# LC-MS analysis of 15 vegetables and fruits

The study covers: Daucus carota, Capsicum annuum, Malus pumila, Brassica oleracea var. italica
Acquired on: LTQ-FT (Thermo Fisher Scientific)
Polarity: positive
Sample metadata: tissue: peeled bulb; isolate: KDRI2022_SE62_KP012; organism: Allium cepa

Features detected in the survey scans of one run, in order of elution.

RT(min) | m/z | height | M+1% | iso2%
70.95 | 243.178 | 3.6e3 | - | -
71.01 | 395.221 | 4.7e3 | - | -
71.09 | 478.067 | 5.4e3 | - | -
71.09 | 615.794 | 5.3e3 | - | -
71.09 | 383.259 | 5.2e3 | - | -
71.09 | 295.226 | 4.5e3 | - | -
71.17 | 583.254 | 4.8e4 | - | -
71.17 | 469.010 | 5.3e3 | - | -
71.17 | 274.092 | 4.1e3 | - | -
71.17 | 325.113 | 3.3e3 | - | -
71.17 | 429.204 | 3.1e3 | - | -
71.25 | 355.229 | 1.1e4 | - | -
71.25 | 515.034 | 6.8e3 | - | -
71.25 | 236.091 | 3.4e3 | - | -
71.31 | 316.982 | 6.5e3 | - | -
71.31 | 492.084 | 3.0e3 | - | -
71.31 | 229.181 | 2.7e3 | - | -
71.37 | 390.265 | 5.4e3 | - | -
71.37 | 392.283 | 3.8e3 | - | -
71.37 | 346.257 | 2.9e3 | - | -
71.44 | 207.159 | 4.9e3 | - | -
71.44 | 297.242 | 4.8e3 | - | -
71.44 | 413.230 | 3.2e3 | - | -
71.51 | 312.289 | 1.4e4 | - | -
71.57 | 327.057 | 9.2e3 | - | -
71.57 | 145.049 | 3.0e3 | - | -
71.62 | 397.045 | 1.4e4 | - | -
71.62 | 381.243 | 1.2e4 | - | -
71.70 | 354.305 | 7.8e3 | - | -
71.70 | 512.272 | 4.0e3 | - | -
71.70 | 285.224 | 2.9e3 | - | -
71.70 | 356.232 | 2.8e3 | - | -
71.82 | 359.260 | 1.2e4 | - | -
71.82 | 736.531 | 4.6e3 | - | -
71.82 | 404.278 | 3.6e3 | - | -
71.89 | 323.239 | 4.8e3 | - | -
71.89 | 390.269 | 4.6e3 | - | -
71.89 | 394.297 | 3.0e3 | - | -
71.94 | 694.400 | 1.7e4 | - | -
71.94 | 677.374 | 1.3e4 | - | -
71.94 | 659.363 | 6.8e3 | - | -
71.94 | 587.039 | 5.0e3 | - | -
71.94 | 627.154 | 4.9e3 | - | -
72.00 | 397.219 | 6.4e3 | - | -
72.00 | 378.249 | 3.4e3 | - | -
72.00 | 299.238 | 2.7e3 | - | -
72.05 | 207.159 | 3.2e3 | - | -
72.11 | 426.290 | 4.4e3 | - | -
72.11 | 261.087 | 4.1e3 | - | -
72.11 | 429.209 | 2.7e3 | - | -
72.25 | 390.302 | 4.7e3 | - | -
72.25 | 295.225 | 4.5e3 | - | -
72.25 | 515.034 | 3.9e3 | - | -
72.25 | 361.277 | 3.7e3 | - | -
72.31 | 376.286 | 8.0e3 | - | -
72.31 | 390.263 | 4.0e3 | - | -
72.45 | 327.213 | 3.4e3 | - | -
72.45 | 268.063 | 2.9e3 | - | -
72.52 | 347.024 | 5.7e3 | - | -
72.52 | 195.087 | 3.1e3 | - | -
72.57 | 342.068 | 9.6e3 | - | -
72.57 | 742.256 | 8.8e3 | - | -
72.57 | 370.099 | 7.7e3 | - | -
72.57 | 846.058 | 7.4e3 | - | -
72.57 | 514.243 | 6.8e3 | - | -
72.57 | 257.192 | 4.4e3 | - | -
72.61 | 728.241 | 4.8e4 | 42 | -
72.61 | 583.254 | 3.4e4 | 34 | -
72.61 | 733.195 | 2.4e4 | - | -
72.61 | 749.166 | 1.0e4 | - | -
72.61 | 356.083 | 8.1e3 | - | -
72.61 | 749.419 | 4.3e3 | - | -
72.65 | 385.165 | 1.5e4 | - | -
72.65 | 613.689 | 1.2e4 | - | -
72.65 | 847.074 | 7.4e3 | - | -
72.65 | 518.272 | 7.3e3 | - | -
72.65 | 311.221 | 4.5e3 | - | -
72.70 | 267.122 | 3.7e4 | 20 | -
72.70 | 489.227 | 2.1e4 | - | -
72.70 | 471.247 | 1.9e4 | - | -
72.70 | 874.284 | 7.9e3 | - | -
72.70 | 369.226 | 7.4e3 | - | -
72.70 | 329.288 | 4.7e3 | - | -
72.75 | 344.315 | 3.3e4 | 23 | -
72.75 | 285.133 | 2.6e4 | - | -
72.75 | 730.489 | 2.0e4 | - | -
72.75 | 457.232 | 1.9e4 | - | -
72.80 | 271.188 | 3.2e4 | - | -
72.80 | 266.232 | 1.5e4 | - | -
72.85 | 318.300 | 3.9e3 | - | -
72.85 | 361.279 | 2.7e3 | - | -
72.98 | 343.266 | 2.7e4 | - | -
72.98 | 376.287 | 6.6e3 | - | -
72.98 | 751.774 | 6.1e3 | - | -
73.04 | 480.308 | 1.6e4 | - | -
73.04 | 271.208 | 4.1e3 | - | -
73.18 | 839.150 | 1.6e4 | - | -
73.50 | 255.600 | 4.2e4 | - | -
73.55 | 1124.097 | 6.3e4 | - | -
73.55 | 847.084 | 5.8e4 | - | -
73.55 | 524.137 | 5.8e4 | 84 | -
73.55 | 253.060 | 3.1e4 | - | -
73.55 | 253.127 | 2.6e4 | - | -
73.55 | 253.146 | 2.1e4 | - | -
73.55 | 253.133 | 1.8e4 | - | -
73.55 | 253.038 | 1.6e4 | - | -
73.64 | 253.019 | 2.0e4 | - | -
73.84 | 262.143 | 4.8e4 | - | -
74.05 | 847.059 | 8.4e3 | - | -
74.17 | 286.310 | 5.7e4 | 17 | -
74.17 | 246.133 | 9.0e3 | - | -
74.34 | 327.057 | 8.1e3 | - | -
74.41 | 346.331 | 5.2e4 | - | -
74.41 | 387.180 | 3.5e4 | - | -
74.41 | 425.136 | 1.0e4 | - | -
74.41 | 429.018 | 7.2e3 | - | -
74.49 | 344.315 | 6.5e4 | 21 | -
74.49 | 370.331 | 5.8e4 | - | -
74.49 | 326.305 | 2.2e4 | - | -
74.84 | 249.206 | 1.7e4 | - | -
74.84 | 465.102 | 8.5e3 | - | -
74.84 | 847.076 | 6.5e3 | - | -
74.84 | 270.096 | 3.8e3 | - | -
74.90 | 254.102 | 1.4e4 | - | -
74.90 | 304.083 | 4.8e3 | - | -
74.97 | 363.291 | 4.8e3 | - | -
75.03 | 424.281 | 1.1e4 | - | -
75.03 | 355.229 | 8.5e3 | - | -
75.03 | 346.258 | 3.0e3 | - | -
75.08 | 358.331 | 2.2e4 | - | -
75.08 | 476.276 | 1.6e4 | - | -
75.08 | 750.201 | 1.5e4 | - | -
75.14 | 360.260 | 4.6e3 | - | -
75.20 | 748.641 | 1.1e4 | - | -
75.20 | 627.151 | 4.9e3 | - | -
75.30 | 391.285 | 1.1e4 | - | -
75.30 | 361.280 | 5.4e3 | - | -
75.36 | 357.245 | 8.3e3 | - | -
75.43 | 846.071 | 5.3e3 | - | -
75.43 | 281.247 | 3.2e3 | - | -
75.48 | 363.293 | 3.6e3 | - | -
75.54 | 627.159 | 4.7e3 | - | -
75.54 | 178.053 | 4.7e3 | - | -
75.59 | 392.286 | 3.5e3 | - | -
75.59 | 377.289 | 3.4e3 | - | -
75.65 | 614.738 | 1.8e4 | - | -
75.65 | 674.481 | 1.1e4 | - | -
75.65 | 429.016 | 5.7e3 | - | -
75.65 | 426.290 | 4.5e3 | - | -
75.70 | 612.644 | 1.5e4 | - | -
75.70 | 261.087 | 4.7e3 | - | -
75.70 | 492.297 | 3.1e3 | - | -
75.75 | 257.193 | 4.2e3 | - | -
75.81 | 709.414 | 2.1e4 | 44 | -
75.87 | 748.641 | 1.1e4 | - | -
75.92 | 357.013 | 1.4e4 | - | -
75.97 | 959.661 | 6.3e3 | - | -
75.97 | 382.248 | 3.2e3 | - | -
76.03 | 361.277 | 4.4e3 | - | -
76.03 | 413.234 | 4.2e3 | - | -
76.03 | 408.275 | 3.8e3 | - | -
76.08 | 959.676 | 7.5e3 | - | -
76.08 | 274.092 | 3.2e3 | - | -
76.08 | 395.223 | 3.2e3 | - | -
76.15 | 696.415 | 4.9e4 | 35 | -
76.15 | 679.389 | 3.8e4 | 46 | -
76.15 | 355.284 | 1.9e4 | - | -
76.15 | 717.345 | 1.0e4 | - | -
76.15 | 232.097 | 6.2e3 | - | -
76.15 | 839.161 | 5.8e3 | - | -
76.15 | 295.226 | 5.3e3 | - | -
76.20 | 701.371 | 2.2e4 | - | -
76.20 | 661.379 | 2.2e4 | 26 | -
76.20 | 499.325 | 1.1e4 | - | -
76.20 | 967.412 | 8.0e3 | - | -
76.26 | 747.091 | 1.3e4 | - | -
76.26 | 293.211 | 3.8e3 | - | -
76.26 | 378.286 | 2.7e3 | - | -
76.26 | 195.088 | 2.6e3 | - | -
76.31 | 402.357 | 1.6e4 | - | -
76.31 | 325.212 | 4.3e3 | - | -
76.38 | 399.236 | 3.9e3 | - | -
76.38 | 279.232 | 3.2e3 | - | -
76.38 | 255.093 | 2.2e3 | - | -
76.43 | 518.325 | 1.3e4 | - | -
76.43 | 377.292 | 3.3e3 | - | -
76.57 | 190.049 | 6.8e3 | - | -
76.63 | 384.346 | 2.8e4 | 26 | -
76.69 | 677.019 | 1.9e4 | - | -
76.69 | 715.272 | 1.2e4 | - | -
76.69 | 732.299 | 6.3e3 | - | -
76.69 | 316.982 | 5.0e3 | - | -
76.69 | 363.292 | 4.1e3 | - | -
76.69 | 426.289 | 2.8e3 | - | -
76.78 | 1124.104 | 5.2e3 | - | -
76.78 | 847.050 | 4.7e3 | - | -
76.83 | 279.230 | 2.5e3 | - | -
76.95 | 344.315 | 4.0e3 | - | -
76.95 | 299.239 | 3.7e3 | - | -
77.00 | 171.076 | 6.1e3 | - | -
